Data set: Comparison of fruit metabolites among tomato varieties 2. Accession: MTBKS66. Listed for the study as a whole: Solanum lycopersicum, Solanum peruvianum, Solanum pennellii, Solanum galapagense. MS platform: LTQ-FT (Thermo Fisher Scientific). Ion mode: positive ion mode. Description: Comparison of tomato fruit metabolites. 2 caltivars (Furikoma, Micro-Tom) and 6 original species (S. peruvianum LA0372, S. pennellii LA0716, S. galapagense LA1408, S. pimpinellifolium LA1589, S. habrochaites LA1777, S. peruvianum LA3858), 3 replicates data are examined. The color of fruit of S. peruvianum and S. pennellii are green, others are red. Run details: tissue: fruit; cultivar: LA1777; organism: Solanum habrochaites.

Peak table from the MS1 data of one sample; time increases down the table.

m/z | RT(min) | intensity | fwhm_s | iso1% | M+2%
313.000 | 1.24 | 2.2e4 | 9 | - | -
553.936 | 1.24 | 1.6e4 | 9 | - | -
812.931 | 1.24 | 1.1e4 | 6 | - | -
547.939 | 1.24 | 9.7e3 | 15 | - | -
1361.292 | 1.24 | 6.8e3 | 10 | 97 | -
378.043 | 1.24 | 5.3e3 | 13 | - | -
311.002 | 1.35 | 5.0e4 | 14 | - | -
415.450 | 1.37 | 1.4e4 | 9 | - | -
309.987 | 1.37 | 5.8e3 | 38 | - | -
1101.627 | 1.37 | 5.5e3 | 13 | - | -
376.039 | 1.40 | 5.6e4 | 27 | - | -
378.032 | 1.40 | 8.7e3 | 38 | - | -
379.040 | 1.40 | 8.4e3 | 18 | - | -
553.588 | 1.40 | 7.7e3 | 47 | - | -
307.990 | 1.40 | 4.7e3 | 6 | - | -
811.886 | 1.42 | 5.9e3 | 12 | - | -
266.958 | 1.45 | 4.8e3 | 18 | - | -
821.913 | 1.52 | 5.9e3 | 17 | - | -
810.467 | 1.52 | 4.9e3 | 17 | - | -
811.486 | 1.55 | 2.8e3 | 9 | - | -
310.006 | 1.57 | 6.1e3 | 14 | - | -
570.316 | 1.57 | 3.4e3 | 12 | - | -
267.952 | 1.60 | 4.9e4 | 14 | - | -
313.992 | 1.60 | 1.5e4 | 26 | - | -
818.394 | 1.62 | 7.2e3 | 15 | - | -
1217.510 | 1.62 | 5.6e3 | 27 | - | -
1114.560 | 1.67 | 1.0e4 | 24 | 105 | -
265.951 | 1.67 | 6.1e3 | 17 | - | -
810.883 | 1.75 | 3.9e4 | 23 | - | -
834.917 | 1.75 | 1.5e4 | 35 | - | -
611.278 | 1.75 | 1.0e4 | 23 | - | -
1361.768 | 1.75 | 9.5e3 | 17 | - | -
821.916 | 1.75 | 7.0e3 | 12 | - | -
811.454 | 1.75 | 6.4e3 | 51 | - | -
541.283 | 1.75 | 6.2e3 | 24 | - | -
267.951 | 1.77 | 5.8e4 | 77 | - | -
265.954 | 1.77 | 5.8e4 | 21 | - | -
311.002 | 1.77 | 5.5e4 | 12 | - | -
812.425 | 1.77 | 3.1e4 | 110 | - | -
415.451 | 1.77 | 1.8e4 | 12 | - | -
415.199 | 1.77 | 1.4e4 | 20 | - | -
1118.744 | 1.77 | 1.0e4 | 17 | - | -
1115.076 | 1.77 | 8.5e3 | 15 | - | -
1102.705 | 1.95 | 3.6e4 | 15 | - | -
540.600 | 1.95 | 6.8e3 | 21 | - | -
265.954 | 1.98 | 5.5e4 | 21 | - | -
810.382 | 1.98 | 4.9e4 | 11 | - | -
1118.729 | 1.98 | 1.5e4 | 35 | - | -
625.280 | 1.98 | 1.1e4 | 20 | - | -
548.272 | 1.98 | 8.5e3 | 23 | - | -
1123.642 | 1.98 | 7.9e3 | 29 | 51 | -
309.001 | 1.98 | 6.7e3 | 6 | - | -
553.253 | 2.00 | 7.8e3 | 23 | - | -
821.915 | 2.03 | 7.2e3 | 10 | - | -
829.399 | 2.13 | 2.0e4 | 14 | - | -
1217.581 | 2.13 | 1.8e4 | 19 | 64 | -
1103.665 | 2.13 | 2.8e3 | 8 | - | -
835.419 | 2.15 | 6.7e3 | 20 | - | -
810.469 | 2.15 | 4.7e3 | 31 | - | -
311.002 | 2.26 | 5.4e4 | 30 | - | -
309.005 | 2.26 | 5.1e4 | 25 | - | -
810.884 | 2.26 | 3.8e4 | 11 | - | -
235.183 | 2.26 | 2.2e4 | 6 | - | -
1361.270 | 2.26 | 1.3e4 | 41 | - | -
821.414 | 2.26 | 9.3e3 | 44 | - | -
235.175 | 2.26 | 6.2e3 | 18 | - | -
1217.510 | 2.26 | 5.7e3 | 45 | - | -
570.331 | 2.29 | 2.0e4 | 19 | - | -
380.035 | 2.29 | 1.3e4 | 16 | - | -
553.602 | 2.31 | 2.1e4 | 10 | 77 | -
309.988 | 2.34 | 4.2e3 | 46 | - | -
810.938 | 2.36 | 2.9e4 | 18 | - | -
313.993 | 2.36 | 1.4e4 | 34 | - | -
558.587 | 2.36 | 1.2e4 | 22 | - | -
415.450 | 2.36 | 1.1e4 | 79 | - | -
612.292 | 2.36 | 7.6e3 | 38 | - | -
818.394 | 2.36 | 6.2e3 | 11 | - | -
265.954 | 2.39 | 5.9e4 | 45 | - | -
376.040 | 2.39 | 5.1e4 | 31 | - | -
810.380 | 2.39 | 4.4e4 | 13 | - | -
1217.560 | 2.39 | 2.3e4 | 9 | - | -
269.948 | 2.39 | 1.8e4 | 90 | - | -
1123.643 | 2.39 | 6.3e3 | 26 | - | -
610.316 | 2.39 | 5.3e3 | 56 | - | -
811.454 | 2.39 | 5.2e3 | 113 | - | -
810.846 | 2.39 | 5.0e3 | 59 | - | -
307.990 | 2.39 | 4.9e3 | 11 | - | -
811.440 | 2.42 | 1.1e4 | 16 | - | -
578.312 | 2.42 | 5.9e3 | 11 | - | -
607.255 | 2.42 | 4.2e3 | 11 | - | -
540.604 | 2.42 | 3.5e3 | 11 | - | -
553.598 | 2.44 | 2.9e4 | 22 | - | -
541.283 | 2.44 | 5.6e3 | 11 | - | -
1080.895 | 2.47 | 6.6e3 | 18 | - | -
309.000 | 2.47 | 4.2e3 | 25 | - | -
1125.688 | 2.50 | 6.9e3 | 11 | - | -
265.955 | 2.52 | 4.6e4 | 22 | - | -
311.992 | 2.55 | 1.7e4 | 26 | - | -
1102.666 | 2.55 | 5.9e3 | 24 | - | -
810.884 | 2.63 | 3.8e4 | 18 | - | -
811.387 | 2.63 | 1.6e4 | 32 | - | -
376.034 | 2.63 | 1.1e4 | 18 | - | -
1119.740 | 2.63 | 9.5e3 | 43 | - | -
641.272 | 2.63 | 7.4e3 | 14 | - | -
570.316 | 2.63 | 4.4e3 | 21 | - | -
307.991 | 2.74 | 5.1e3 | 32 | - | -
548.273 | 2.76 | 5.1e3 | 24 | - | -
309.005 | 2.79 | 5.3e4 | 47 | - | -
311.002 | 2.79 | 4.7e4 | 15 | - | -
312.999 | 2.79 | 1.3e4 | 14 | - | -
378.031 | 2.79 | 9.7e3 | 57 | - | -
1361.763 | 2.79 | 8.4e3 | 10 | - | -
265.951 | 2.79 | 6.8e3 | 81 | - | -
608.270 | 2.84 | 4.6e3 | 14 | - | -
378.036 | 2.87 | 6.0e4 | 43 | - | -
625.279 | 2.90 | 8.5e3 | 47 | - | -
1080.897 | 2.90 | 5.7e3 | 10 | - | -
609.319 | 2.90 | 3.6e3 | 10 | - | -
311.002 | 2.95 | 5.1e4 | 23 | - | -
267.951 | 2.95 | 5.0e4 | 23 | - | -
269.948 | 2.95 | 1.7e4 | 45 | - | -
558.588 | 2.95 | 7.2e3 | 11 | - | -
819.920 | 2.95 | 7.0e3 | 26 | - | -
579.271 | 2.95 | 4.5e3 | 12 | - | -
309.988 | 2.95 | 4.0e3 | 40 | - | -
818.395 | 2.98 | 5.4e3 | 43 | - | -
553.588 | 2.98 | 5.0e3 | 25 | - | -
266.958 | 2.98 | 3.9e3 | 12 | - | -
810.435 | 3.04 | 3.2e4 | 8 | - | -
1139.662 | 3.04 | 1.8e4 | 23 | - | -
1361.274 | 3.04 | 9.8e3 | 36 | - | -
547.938 | 3.04 | 6.8e3 | 23 | - | -
641.273 | 3.06 | 7.7e3 | 20 | - | -
810.937 | 3.12 | 2.9e4 | 18 | - | -
1361.772 | 3.12 | 1.2e4 | 18 | - | -
309.001 | 3.12 | 8.4e3 | 17 | - | -
1080.894 | 3.12 | 7.1e3 | 7 | - | -
625.281 | 3.12 | 6.8e3 | 25 | - | -
1102.664 | 3.12 | 5.2e3 | 40 | - | -
312.001 | 3.12 | 4.5e3 | 21 | - | -
380.027 | 3.12 | 4.2e3 | 15 | - | -
309.005 | 3.15 | 4.7e4 | 15 | - | -
1125.694 | 3.15 | 9.7e3 | 59 | - | -
821.913 | 3.15 | 7.7e3 | 60 | - | -
553.265 | 3.17 | 3.0e4 | 22 | 88 | -
312.999 | 3.23 | 1.4e4 | 33 | - | -
378.031 | 3.23 | 9.7e3 | 43 | - | -
811.440 | 3.26 | 9.9e3 | 12 | - | -
307.991 | 3.28 | 4.4e3 | 39 | - | -
1119.736 | 3.31 | 9.2e3 | 30 | - | -
625.279 | 3.31 | 7.8e3 | 10 | - | -
267.952 | 3.34 | 4.3e4 | 17 | - | -
1114.567 | 3.34 | 9.5e3 | 35 | - | -
554.265 | 3.34 | 3.5e3 | 10 | - | -
810.382 | 3.37 | 4.9e4 | 12 | - | -
415.199 | 3.37 | 1.5e4 | 13 | - | -
1217.510 | 3.37 | 7.7e3 | 20 | - | -
265.954 | 3.39 | 5.6e4 | 15 | - | -
553.266 | 3.42 | 3.5e4 | 12 | - | -
812.926 | 3.42 | 6.2e3 | 22 | - | -
810.471 | 3.45 | 4.0e3 | 18 | - | -
821.413 | 3.48 | 8.2e3 | 49 | - | -
265.955 | 3.51 | 5.2e4 | 7 | - | -
558.589 | 3.51 | 7.1e3 | 37 | - | -
267.948 | 3.51 | 6.1e3 | 43 | - | -
843.459 | 3.51 | 6.0e3 | 10 | - | -
380.028 | 3.51 | 4.2e3 | 8 | - | -
1114.551 | 3.54 | 8.9e3 | 12 | - | -
553.588 | 3.54 | 7.3e3 | 22 | 71 | -
1219.571 | 3.54 | 6.3e3 | 17 | - | -
610.316 | 3.59 | 3.8e3 | 24 | - | -
380.028 | 3.70 | 4.5e3 | 13 | - | -
378.036 | 3.73 | 5.8e4 | 20 | - | -
309.987 | 3.73 | 4.8e3 | 22 | - | -
265.954 | 3.76 | 5.7e4 | 13 | - | -
1218.573 | 3.76 | 2.0e4 | 90 | - | -
377.042 | 3.76 | 1.0e4 | 30 | - | -
553.252 | 3.76 | 7.2e3 | 30 | - | -
811.636 | 3.76 | 2.7e3 | 8 | - | -
570.316 | 3.84 | 4.9e3 | 24 | - | -
810.971 | 3.90 | 3.7e3 | 18 | - | -
818.394 | 3.93 | 5.7e3 | 15 | - | -
1101.696 | 3.95 | 5.8e4 | 15 | - | -
810.377 | 3.95 | 4.4e4 | 15 | 72 | -
1217.556 | 3.95 | 2.4e4 | 12 | - | -
1114.563 | 3.95 | 1.5e4 | 18 | - | -
313.993 | 3.95 | 1.4e4 | 13 | - | -
1119.737 | 3.95 | 1.1e4 | 67 | - | -
553.266 | 4.07 | 2.9e4 | 25 | - | -
553.937 | 4.09 | 8.8e3 | 45 | - | -
579.272 | 4.09 | 7.1e3 | 29 | - | -
311.985 | 4.09 | 3.3e3 | 15 | - | -
377.043 | 4.12 | 5.4e3 | 17 | - | -
610.263 | 4.18 | 1.1e4 | 13 | - | -
1361.299 | 4.21 | 3.6e3 | 7 | - | -
235.179 | 4.23 | 2.3e4 | 15 | - | -
609.362 | 4.23 | 4.0e3 | 20 | - | -
1118.744 | 4.26 | 1.0e4 | 34 | - | -
380.034 | 4.29 | 1.6e4 | 25 | - | -
843.463 | 4.29 | 8.5e3 | 18 | - | -
